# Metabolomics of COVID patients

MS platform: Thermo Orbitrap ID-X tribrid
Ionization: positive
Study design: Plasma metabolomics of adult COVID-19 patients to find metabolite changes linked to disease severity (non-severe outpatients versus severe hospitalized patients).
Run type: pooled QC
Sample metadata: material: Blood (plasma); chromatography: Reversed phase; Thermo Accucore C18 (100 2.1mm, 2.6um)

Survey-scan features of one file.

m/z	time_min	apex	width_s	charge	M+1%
275.160	1.54	1.9e5	5	-	-
116.986	1.54	1.7e5	13	-	-
143.034	1.54	1.5e5	8	-	-
168.102	1.55	6.6e5	5	-	-
74.097	1.55	5.0e5	7	-	-
235.099	1.55	5.0e5	20	-	-
331.045	1.55	3.7e5	19	-	-
243.207	1.55	3.1e5	3	-	-
293.089	1.56	8.8e5	10	-	-
312.111	1.56	7.9e5	6	1	15
235.085	1.56	4.7e5	7	-	-
236.090	1.56	3.8e5	21	-	-
247.129	1.56	1.8e5	6	-	-
343.161	1.56	1.6e5	5	-	-
239.225	1.57	1.1e6	6	1	15
293.108	1.57	7.9e5	15	-	-
143.118	1.57	2.5e5	6	-	-
103.125	1.57	2.4e5	7	-	-
293.114	1.57	2.3e5	6	-	-
293.079	1.57	1.5e5	10	-	-
235.103	1.57	1.5e5	7	-	-
178.086	1.58	4.4e5	4	-	-
190.090	1.58	2.4e5	19	-	-
191.023	1.58	2.3e5	3	-	-
190.119	1.59	1.9e5	4	-	-
228.098	1.60	7.0e5	4	1	11
232.013	1.60	2.8e5	11	-	-
230.990	1.60	2.1e5	10	-	-
466.057	1.60	1.9e5	10	-	-
475.052	1.61	5.1e5	11	-	-
259.093	1.61	4.0e5	9	-	-
157.013	1.61	2.8e5	11	-	-
320.182	1.61	1.8e5	5	-	-
162.058	1.61	1.6e5	3	-	-
152.032	1.62	6.4e5	9	-	-
74.097	1.62	6.0e5	6	-	-
162.076	1.62	4.2e5	10	-	-
214.002	1.63	7.5e5	10	-	-
293.090	1.63	6.4e5	14	-	-
159.076	1.63	3.8e5	22	-	-
144.066	1.63	2.1e5	9	-	-
360.024	1.63	1.7e5	7	-	-
231.975	1.63	1.7e5	9	-	-
134.045	1.65	2.8e5	21	-	-
175.024	1.65	2.7e5	11	-	-
147.029	1.66	2.9e5	11	-	-
262.040	1.66	2.6e5	11	-	-
276.987	1.66	4.2e5	10	-	-
102.970	1.66	3.4e5	18	-	-
322.077	1.66	2.2e5	9	-	-
163.060	1.66	2.1e5	46	-	-
120.066	1.66	1.9e5	7	-	-
244.014	1.66	1.8e5	19	-	-
293.113	1.66	1.7e5	6	-	-
210.061	1.66	1.5e5	10	-	-
129.018	1.67	1.2e6	10	-	-
235.087	1.67	2.9e5	4	-	-
130.053	1.67	1.9e5	6	-	-
215.016	1.68	2.0e6	11	-	-
114.055	1.68	9.8e5	8	-	-
139.003	1.68	9.2e5	10	-	-
111.008	1.68	5.2e5	11	-	-
215.139	1.68	4.7e5	7	-	-
212.008	1.68	3.3e5	4	-	-
192.069	1.68	2.1e5	4	-	-
230.981	1.68	2.0e5	9	-	-
230.152	1.68	1.5e5	5	-	-
349.067	1.68	1.5e5	4	-	-
143.118	1.69	3.3e5	5	-	-
288.004	1.69	3.0e5	6	-	-
235.100	1.69	3.0e5	12	-	-
273.108	1.69	2.2e5	5	-	-
133.032	1.69	2.1e5	4	-	-
221.096	1.70	1.8e5	4	-	-
235.102	1.70	1.5e5	11	-	-
262.129	1.71	1.5e6	4	1	13
233.113	1.71	3.3e5	5	-	-
98.984	1.72	2.0e6	5	-	-
132.066	1.72	5.0e5	26	-	-
95.086	1.72	2.7e5	6	-	-
202.180	1.72	2.5e5	5	-	-
377.057	1.72	2.0e5	4	-	-
223.021	1.73	4.8e5	7	-	-
169.031	1.73	2.5e5	7	-	-
228.098	1.73	2.5e5	5	-	-
268.983	1.73	1.7e5	8	-	-
158.118	1.74	1.3e6	4	-	-
361.063	1.74	2.3e5	6	-	-
142.025	1.75	1.7e6	7	1	6
170.033	1.75	6.7e5	7	-	-
143.082	1.75	2.2e5	7	-	-
208.154	1.75	1.8e5	7	-	-
514.038	1.75	1.5e5	8	-	-
199.046	1.76	2.7e5	8	-	-
189.069	1.76	1.8e5	3	-	-
132.045	1.76	1.6e5	3	-	-
213.124	1.77	1.2e6	7	1	13
207.013	1.77	2.0e5	6	-	-
115.076	1.77	1.7e5	8	-	-
337.064	1.78	1.6e6	5	1	10
191.018	1.78	2.5e5	7	-	-
141.041	1.78	1.8e5	8	-	-
375.011	1.78	1.7e5	8	-	-
252.988	1.79	6.6e5	9	-	-
305.074	1.79	1.7e5	3	-	-
221.092	1.80	2.5e5	6	-	-
300.130	1.80	1.8e5	4	-	-
138.043	1.80	1.8e6	5	-	-
169.038	1.80	9.6e5	4	-	-
84.960	1.81	1.4e6	4	-	-
273.084	1.81	6.0e5	4	1	10
159.028	1.81	2.6e5	5	-	-
119.035	1.81	2.3e5	4	-	-
110.035	1.81	1.7e5	5	-	-
87.094	1.83	4.3e5	11	-	-
137.042	1.84	4.6e5	4	-	-
324.129	1.84	3.1e5	11	-	-
195.032	1.84	2.4e5	7	-	-
280.163	1.84	1.7e5	7	-	-
166.072	1.85	6.6e5	5	-	-
331.054	1.85	2.7e5	14	-	-
312.121	1.85	2.0e5	6	-	-
137.049	1.86	5.7e5	4	-	-
200.128	1.87	2.8e5	7	-	-
154.084	1.87	2.1e5	8	-	-
132.106	1.88	7.1e5	4	-	-
133.108	1.88	3.4e5	7	-	-
134.109	1.88	3.1e5	9	-	-
477.104	1.89	7.3e5	7	1	19
101.024	1.89	2.2e5	9	-	-
86.098	1.90	1.5e6	3	-	-
79.021	1.90	1.3e6	2	-	-
132.108	1.90	2.9e5	7	-	-
419.099	1.90	2.3e5	6	-	-
84.960	1.90	1.6e6	8	-	-
340.197	1.90	2.1e5	4	-	-
98.984	1.91	1.5e6	3	-	-
146.081	1.91	6.1e5	8	-	-
502.115	1.91	1.9e5	9	-	-
87.044	1.92	2.1e6	2	-	-
205.064	1.93	8.7e5	6	1	8
188.128	1.94	3.3e5	6	-	-
233.113	1.94	1.6e5	7	-	-
282.120	1.95	1.8e6	5	1	11
160.060	1.95	9.7e5	19	1	10
231.084	1.95	6.5e5	5	-	-
139.003	1.95	3.4e5	13	-	-
293.055	1.96	6.2e5	7	-	-
344.014	1.96	2.7e5	13	-	-
159.029	1.96	2.1e5	10	-	-
220.042	1.96	1.5e5	6	-	-
293.088	1.97	6.8e5	6	-	-
124.991	1.97	3.8e5	6	-	-
345.026	1.97	3.1e5	6	-	-
233.060	1.97	2.2e5	5	-	-
235.085	1.97	2.1e5	7	-	-
267.017	1.97	1.8e5	7	-	-
351.096	1.98	1.5e6	6	1	12
124.028	1.98	9.7e5	5	-	-
294.096	1.98	5.8e5	7	-	-
176.052	1.98	4.3e5	6	2	20
265.060	1.98	3.5e5	6	-	-
144.102	1.98	3.3e5	11	-	-
293.083	1.98	3.0e5	6	-	-
192.033	1.98	2.4e5	14	-	-
81.010	1.98	2.4e5	5	-	-
211.028	1.98	2.1e5	6	-	-
228.076	1.98	1.7e5	4	-	-
124.530	1.98	1.6e5	3	-	-
371.020	1.99	1.2e6	11	1	11
127.037	1.99	9.0e5	7	-	-
133.033	1.99	8.5e5	5	-	-
369.069	1.99	4.7e5	6	1	19
346.124	1.99	4.5e5	5	1	19
203.023	1.99	4.0e5	6	-	-
90.015	1.99	3.8e5	5	-	-
127.039	1.99	3.0e5	10	-	-
229.038	1.99	2.6e5	6	-	-
115.023	1.99	2.3e5	5	-	-
262.128	1.99	1.5e5	6	-	-
116.071	2.00	1.8e6	24	1	6
143.002	2.00	4.2e5	7	-	-
240.979	2.00	3.1e5	9	-	-
253.066	2.00	1.7e5	5	-	-
146.045	2.00	1.6e5	13	-	-
84.960	2.01	1.8e6	3	-	-
265.022	2.01	4.6e5	6	-	-
335.029	2.01	3.5e5	9	-	-
235.119	2.01	3.0e5	4	-	-
69.034	2.01	2.7e5	6	-	-
161.012	2.01	1.8e5	5	-	-
90.055	2.02	5.7e5	8	-	-
306.155	2.02	1.6e5	5	-	-
293.089	2.03	8.1e5	7	-	-
337.015	2.03	3.6e5	11	-	-
175.031	2.03	3.5e5	3	-	-
208.064	2.03	3.5e5	6	-	-
293.079	2.03	1.6e5	5	-	-
79.021	2.04	1.6e6	12	-	-
102.055	2.04	1.0e6	3	-	-
